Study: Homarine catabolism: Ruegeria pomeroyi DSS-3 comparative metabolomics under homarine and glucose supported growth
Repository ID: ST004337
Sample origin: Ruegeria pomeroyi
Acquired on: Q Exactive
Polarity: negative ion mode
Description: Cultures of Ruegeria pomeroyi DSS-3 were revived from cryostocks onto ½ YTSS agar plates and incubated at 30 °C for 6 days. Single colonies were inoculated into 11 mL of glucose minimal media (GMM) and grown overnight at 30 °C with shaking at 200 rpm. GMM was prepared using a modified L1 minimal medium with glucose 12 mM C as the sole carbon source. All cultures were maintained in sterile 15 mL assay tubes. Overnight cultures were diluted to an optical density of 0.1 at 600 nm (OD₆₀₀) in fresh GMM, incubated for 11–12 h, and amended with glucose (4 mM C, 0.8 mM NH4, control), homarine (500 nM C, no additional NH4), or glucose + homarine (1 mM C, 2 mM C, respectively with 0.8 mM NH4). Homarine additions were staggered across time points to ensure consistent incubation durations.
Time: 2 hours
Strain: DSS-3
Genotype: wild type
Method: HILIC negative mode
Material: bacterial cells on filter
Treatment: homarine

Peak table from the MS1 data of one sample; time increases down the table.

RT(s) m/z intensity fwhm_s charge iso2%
74 479.0695 7.6e4 10 - -
74 655.4638 4.3e4 7 - -
74 239.0595 4.3e4 8 - -
74 713.5059 3.6e4 5 - -
75 426.9678 2.6e5 11 - -
75 465.0398 1.0e5 13 - -
75 859.3804 7.1e4 10 1 -
75 597.4215 5.1e4 14 - -
75 611.2554 2.3e5 16 1 -
75 481.0347 1.2e5 12 - -
75 683.2758 6.4e4 13 - -
75 265.1483 4.5e4 13 - -
75 297.1531 4.3e4 21 - -
76 401.0274 1.7e5 12 - -
76 415.0572 9.1e4 12 - -
76 445.0337 6.3e4 8 - -
76 539.3797 6.1e4 17 - -
76 165.0402 5.7e4 16 - -
76 157.0113 3.3e4 14 - -
77 417.0225 2.1e5 10 - -
77 365.0605 1.7e5 10 - -
77 381.0211 4.8e4 11 - -
78 445.0680 4.0e4 5 - -
78 107.0370 3.4e4 14 - -
79 301.0481 2.5e5 9 1 -
79 337.0153 9.2e4 11 - -
79 379.0763 5.1e4 11 - -
79 349.2022 4.0e4 9 - -
79 146.0350 3.1e4 10 - -
80 315.0639 1.6e5 9 - -
80 287.0324 1.4e5 7 - -
80 277.1446 3.3e4 12 - -
80 114.9351 3.2e4 43 - -
81 568.2323 9.2e4 15 1 -
81 168.9886 5.7e4 7 - -
82 353.0100 1.7e5 10 - -
82 481.3378 7.0e4 19 - -
82 224.0561 6.1e4 11 - -
82 61.0055 4.0e4 14 - -
82 206.1626 4.0e4 23 - -
82 474.2858 3.7e4 21 - -
82 331.0586 3.6e4 8 - -
82 88.9869 3.4e4 25 - -
82 89.0133 3.3e4 11 - -
83 248.0800 1.3e5 17 - -
83 241.1443 8.6e4 7 - -
83 381.0555 4.5e4 6 - -
83 343.1550 4.5e4 13 - -
83 387.1690 3.7e4 8 - -
84 293.1760 2.4e5 21 1 -
84 237.0353 1.7e5 6 - -
84 273.0027 8.9e4 6 - -
84 241.0719 6.8e4 15 - -
84 212.9788 4.8e4 6 - -
84 197.1543 4.7e4 6 - -
84 226.9564 3.9e4 11 - -
84 185.1541 3.9e4 14 - -
84 203.0133 3.7e4 6 - -
85 88.0028 1.1e5 151 - -
85 72.9919 7.0e4 34 - -
85 391.1245 4.2e4 7 - -
85 331.1550 3.3e4 12 - -
86 401.0877 1.5e5 10 1 -
86 423.2963 8.2e4 17 - -
86 329.1395 4.9e4 16 - -
86 165.0190 4.2e4 11 - -
86 193.1074 4.0e4 18 - -
87 319.1035 6.5e4 7 - -
87 162.9815 6.5e4 7 - -
87 317.0429 4.5e4 14 - -
88 90.0086 4.2e4 12 - -
88 118.9915 3.6e4 4 - -
88 347.1863 3.3e4 13 - -
89 173.1175 8.1e4 8 - -
89 213.1493 4.8e4 11 - -
89 116.0342 4.0e4 6 - -
90 171.1382 1.8e5 15 - -
90 93.0333 1.7e5 4 - -
90 365.2545 1.0e5 16 - -
90 211.0414 4.5e4 6 - -
90 363.2390 4.3e4 18 - -
90 215.1650 3.8e4 8 - -
90 225.1130 3.7e4 9 - -
90 133.0590 3.7e4 7 - -
90 187.1334 3.3e4 7 - -
91 288.9976 1.8e5 11 - -
91 228.0696 6.0e4 31 - -
91 206.0466 4.6e4 11 - -
91 345.1709 4.1e4 15 - -
91 123.8831 3.2e4 12 - -
91 474.2863 3.1e4 4 - -
92 98.0236 1.3e5 46 - -
92 112.9981 1.2e5 71 - -
92 313.1449 5.4e4 15 - -
92 61.0093 4.1e4 12 - -
93 199.1335 1.5e5 10 - -
93 305.1970 5.1e4 10 - -
93 173.0048 5.1e4 7 - -
93 123.9010 4.8e4 55 - -
93 211.1336 4.0e4 11 - -
93 177.0916 3.6e4 11 - -
94 120.0556 2.9e5 4 - -
94 68.0130 2.7e5 7 - -
94 123.0553 2.2e5 14 - -
94 105.0446 2.1e5 9 - -
94 136.0506 2.0e5 3 - -
94 134.0350 2.0e5 4 - -
94 130.0400 1.9e5 4 - -
94 163.0617 1.8e5 4 - -
94 121.0509 1.8e5 6 - -
94 133.0509 1.8e5 4 - -
94 214.0805 1.8e5 92 - -
94 147.0667 1.7e5 4 - -
94 148.0506 1.7e5 4 - -
94 118.0399 1.6e5 9 - -
94 171.0667 1.6e5 4 - -
94 131.0353 1.6e5 5 - -
94 186.0778 1.6e5 6 - -
94 159.0668 1.6e5 4 - -
94 95.0239 1.4e5 7 - -
94 111.0552 1.3e5 7 - -
94 150.0664 1.3e5 9 - -
94 138.0663 1.2e5 10 - -
94 96.0555 1.2e5 5 - -
94 175.0619 1.2e5 4 - -
94 122.0349 1.2e5 7 - -
94 157.0510 1.1e5 6 - -
94 66.0085 1.0e5 10 - -
94 198.0779 8.7e4 3 - -
94 162.0665 8.6e4 5 - -
94 173.0824 8.5e4 6 - -
94 177.0774 7.8e4 10 - -
94 173.0460 6.6e4 9 - -
94 61.0143 6.5e4 34 - -
94 84.0273 6.5e4 5 - -
94 98.0348 6.4e4 12 - -
94 149.0459 6.2e4 10 - -
94 253.1446 5.9e4 13 - -
94 221.0815 4.9e4 13 - -
94 152.0457 4.9e4 10 - -
94 84.0191 4.8e4 12 - -
94 165.0773 4.7e4 14 - -
94 202.0729 4.6e4 16 - -
94 164.0457 4.3e4 7 - -
94 116.0243 4.3e4 18 - -
94 161.0824 4.0e4 5 - -
94 129.0295 4.0e4 12 - -
94 146.0350 3.8e4 5 - -
94 84.0443 3.4e4 5 - -
94 146.0715 1.0e5 8 - -
94 93.0082 7.8e4 12 - -
94 271.1189 6.3e4 9 - -
94 312.1461 5.8e4 14 - -
94 267.1239 5.0e4 16 - -
94 225.0072 4.3e4 25 - -
94 427.0912 4.1e4 5 - -
94 212.8766 3.6e4 7 - -
95 319.1399 2.0e5 9 - -
95 227.0921 1.1e5 16 - -
95 159.1018 4.7e4 14 - -
95 227.1287 4.4e4 8 - -
95 339.2001 4.2e4 39 - -
96 61.0165 9.6e4 8 - -
96 185.1177 8.1e4 12 - -
96 173.0225 4.8e4 7 - -
96 271.0861 4.7e4 5 - -
96 283.6375 4.5e4 417 - -
96 283.6297 3.9e4 35 - -
98 165.0402 7.8e4 8 - -
98 179.0342 7.7e4 10 - -
98 162.0188 6.2e4 8 - -
98 221.1179 4.0e4 6 - -
99 107.0360 1.1e5 4 - -
99 103.0389 9.1e4 11 - -
99 80.9652 3.8e4 9 - -
100 197.0814 1.0e5 7 - -
100 61.0047 4.1e4 15 - -
102 242.1760 9.9e4 9 - -
102 113.0758 5.5e4 7 - -
102 115.0057 5.0e4 75 - -
102 159.0067 4.8e4 9 - -
102 226.9436 4.2e4 18 - -
102 193.1075 3.8e4 7 - -
102 329.1244 3.1e4 9 - -
103 165.0188 5.8e4 11 - -
104 333.1192 1.1e5 9 - -
104 173.1174 4.6e4 5 - -
104 275.1137 4.3e4 9 - -
104 195.9053 3.5e4 10 - -
104 285.2710 3.3e4 23 - -
104 173.9567 3.2e4 15 - -
105 145.0861 8.1e4 5 - -
105 185.0817 4.1e4 9 - -
105 175.0969 3.9e4 5 - -
105 171.1019 2.6e5 12 1 -
105 337.3307 3.4e4 9 - -
107 90.0086 5.4e4 8 - -
107 143.0705 4.0e4 26 - -
107 118.0036 3.3e4 9 - -
108 273.0982 5.1e4 11 - -
109 76.9868 8.7e4 7 - -
109 182.0452 5.1e4 5 - -
109 375.1298 4.6e4 10 - -
110 129.0546 1.6e5 12 - -
110 182.1543 4.9e4 11 - -
110 129.0295 3.8e4 9 - -
111 61.0014 1.1e5 4 - -
111 300.1703 5.2e4 11 - -
111 155.0705 3.8e4 10 - -
111 157.0113 3.4e4 7 - -
112 255.0874 8.6e4 8 - -
112 217.0419 5.5e4 7 - -
112 187.1334 4.7e4 12 - -
112 206.1626 4.1e4 33 - -
112 134.8937 3.3e4 12 - -
113 218.9964 3.7e4 10 - -
113 474.2857 3.5e4 25 - -
113 98.0348 3.5e4 9 - -
113 152.0344 3.1e4 14 - -
115 96.9763 1.9e5 62 - -
115 296.1421 8.3e4 11 - -
115 61.0270 3.9e4 15 - -
116 199.0066 1.6e5 6 - -
116 183.1020 1.4e5 6 - -
116 61.0167 8.1e4 9 - -
116 95.9749 3.3e4 44 - -
116 113.0232 3.2e4 6 - -
117 137.0234 7.0e4 6 - -
117 199.0972 4.7e4 32 - -
117 80.9156 4.3e4 139 - -
118 159.1018 8.0e4 8 - -
118 305.1242 7.0e4 9 - -
118 180.0329 6.2e4 7 - -
119 61.1154 1.8e5 15 - -
119 148.0697 1.4e5 9 - -
119 169.0134 4.2e4 9 - -
119 211.2771 3.2e4 8 - -
120 187.0606 2.3e5 7 - -
120 163.0393 8.1e4 8 - -
120 76.9868 5.1e4 8 - -
120 150.0823 4.8e4 9 - -
120 248.0800 4.3e4 27 - -
120 144.0557 4.0e4 19 - -
120 123.0189 3.6e4 7 - -
121 138.0187 2.7e5 7 - -
121 171.0114 1.6e5 6 - -
121 373.0812 6.0e4 9 - -
121 172.0620 4.0e4 8 - -
121 226.9327 3.8e4 19 - -
121 82.9597 3.7e4 8 - -
122 164.0345 7.4e4 10 - -
122 125.0758 4.1e4 5 - -
123 169.0659 1.4e5 6 - -
123 150.0490 6.5e4 10 - -
123 215.0558 4.8e4 6 - -
123 135.0554 3.7e4 8 - -
123 173.9567 3.5e4 10 - -
124 131.0703 1.2e5 7 - -
124 146.0238 2.6e5 11 - -
124 195.0817 5.6e4 7 - -
124 213.0433 4.8e4 7 - -
124 206.0465 3.7e4 36 - -
125 135.0441 1.3e5 6 - -
125 157.0862 8.7e4 23 - -
125 139.0027 4.2e4 4 - -
126 363.1298 7.2e4 6 - -
126 135.9700 4.0e4 32 - -
126 85.0395 3.8e4 13 - -
127 297.0286 5.6e4 6 - -
127 195.9053 4.9e4 16 - -
127 114.9351 3.9e4 40 - -
128 351.1297 6.7e4 6 - -
128 212.8767 3.1e4 5 - -
129 151.0916 7.8e4 11 - -
129 172.0971 4.5e4 7 - -
130 149.0759 1.0e5 5 - -
130 193.1075 4.9e4 7 - -
131 115.0390 1.3e5 5 - -
131 173.1176 5.8e4 11 - -
132 139.0915 1.1e5 5 - -
132 162.9021 8.6e4 13 - -
132 185.0815 7.9e4 9 - -
132 241.0725 6.1e4 8 - -
132 149.0000 6.1e4 5 - -
132 373.0567 4.1e4 4 - -
132 201.1239 3.6e4 4 - -
132 123.0189 3.5e4 13 - -
133 136.0695 1.7e5 5 - -
133 166.0804 1.5e5 6 - -
133 207.1022 1.5e5 5 - -
133 179.0343 9.2e4 4 - -
133 143.0704 8.3e4 18 - -
133 61.0139 6.5e4 32 - -
133 164.8991 5.9e4 13 - -
133 61.9862 4.5e4 7 - -
133 74.9901 4.2e4 6 - -
133 222.0894 3.3e4 5 - -
133 201.1127 3.3e4 6 - -
134 265.1295 2.6e5 4 - -
134 215.0995 2.2e5 4 2 -
134 245.0665 1.9e5 4 - -
134 203.0558 1.8e5 4 - -
134 154.0501 1.7e5 3 - -
134 159.1018 1.1e5 6 - -
134 143.0341 1.0e5 4 - -
134 199.0608 9.7e4 5 - -
134 201.0766 5.9e4 8 - -
134 312.1706 5.8e4 4 - -
134 259.0825 5.3e4 4 - -
135 173.0450 1.3e5 7 - -
135 98.0235 1.3e5 28 - -
135 216.1075 8.0e4 5 - -
135 431.2076 7.4e4 5 - -
135 117.0546 7.1e4 5 - -
135 61.0259 4.7e4 30 - -
135 61.0266 4.5e4 31 - -
135 170.0816 4.1e4 16 - -
135 226.9281 4.0e4 12 - -
135 61.0368 3.6e4 6 - -
136 120.0556 2.4e5 8 - -
136 100.9449 2.1e5 159 - -
136 134.0350 1.8e5 7 - -
136 121.0508 1.7e5 6 - -
136 131.0353 1.6e5 5 - -
136 133.0509 1.6e5 9 - -
136 163.0617 1.5e5 6 - -
136 130.0400 1.5e5 6 - -
136 147.0666 1.4e5 5 - -
136 171.0665 1.4e5 9 - -
136 157.0510 1.4e5 6 - -
136 118.0399 1.3e5 7 - -
136 159.0667 1.3e5 6 - -
136 175.0618 1.2e5 4 - -
136 177.0774 7.5e4 6 - -
136 189.0770 7.1e4 7 - -
136 121.0396 7.0e4 6 - -
136 149.0460 7.0e4 7 - -
136 146.0714 6.6e4 7 - -
136 84.0191 6.4e4 5 - -
136 198.0780 6.1e4 13 - -
136 119.0603 5.6e4 17 - -
136 200.0937 5.0e4 6 - -
136 116.0243 5.0e4 13 - -
136 164.0457 5.0e4 9 - -
136 72.9919 4.8e4 14 - -
136 157.0114 4.2e4 21 - -
136 110.0237 4.0e4 28 - -
136 139.0503 3.8e4 6 - -
136 228.0696 3.3e4 26 - -
136 136.0506 2.1e5 7 - -
136 148.0507 1.8e5 7 - -
136 123.0553 1.8e5 12 - -
136 188.0922 1.5e5 7 - -
136 66.0085 1.3e5 6 - -
136 95.0239 1.3e5 6 - -
136 186.0778 1.3e5 5 - -
136 111.0552 1.2e5 5 - -
136 122.0348 1.0e5 6 - -
136 162.0665 1.0e5 5 - -
136 93.0082 9.8e4 7 - -
136 134.0713 9.2e4 11 - -
136 161.0823 6.4e4 7 - -
136 162.0777 6.1e4 9 - -
136 67.0289 5.0e4 15 - -
136 160.0508 4.5e4 14 - -
136 88.9868 4.4e4 38 - -
136 120.0193 4.3e4 8 - -
136 135.0554 4.0e4 28 - -
136 135.0302 3.1e4 8 - -
137 108.9951 4.9e4 24 - -
137 179.0567 4.9e4 8 - -
137 206.0465 4.5e4 31 - -
137 99.9246 3.6e4 6 - -
139 162.9592 4.3e4 63 - -
139 285.2708 3.3e4 15 - -
140 169.0975 8.7e4 41 - -
140 100.0392 6.4e4 69 - -
140 61.0159 5.7e4 15 - -
140 215.0558 5.6e4 27 - -
141 87.0439 2.2e5 25 - -
141 102.0549 1.1e5 202 - -
142 233.0664 2.3e5 13 1 -
142 115.0026 4.5e4 79 - -
143 73.0283 1.6e5 76 - -
143 133.0396 3.3e4 7 - -
144 61.0032 7.1e4 11 - -
144 174.0777 4.6e4 18 - -
144 148.1123 4.3e4 13 - -
145 96.9589 1.7e5 9 - -
145 90.0086 6.9e4 9 - -
145 172.0621 6.2e4 30 - -
145 190.0729 4.5e4 23 - -
145 225.0889 3.2e4 14 - -
146 84.0191 5.0e4 11 - -
146 115.0057 4.6e4 42 - -
146 154.9977 4.1e4 6 - -
147 99.0552 4.5e4 13 - -
147 101.0344 3.6e4 8 - -
148 95.9790 2.9e5 70 - -
148 76.9868 1.1e5 8 - -
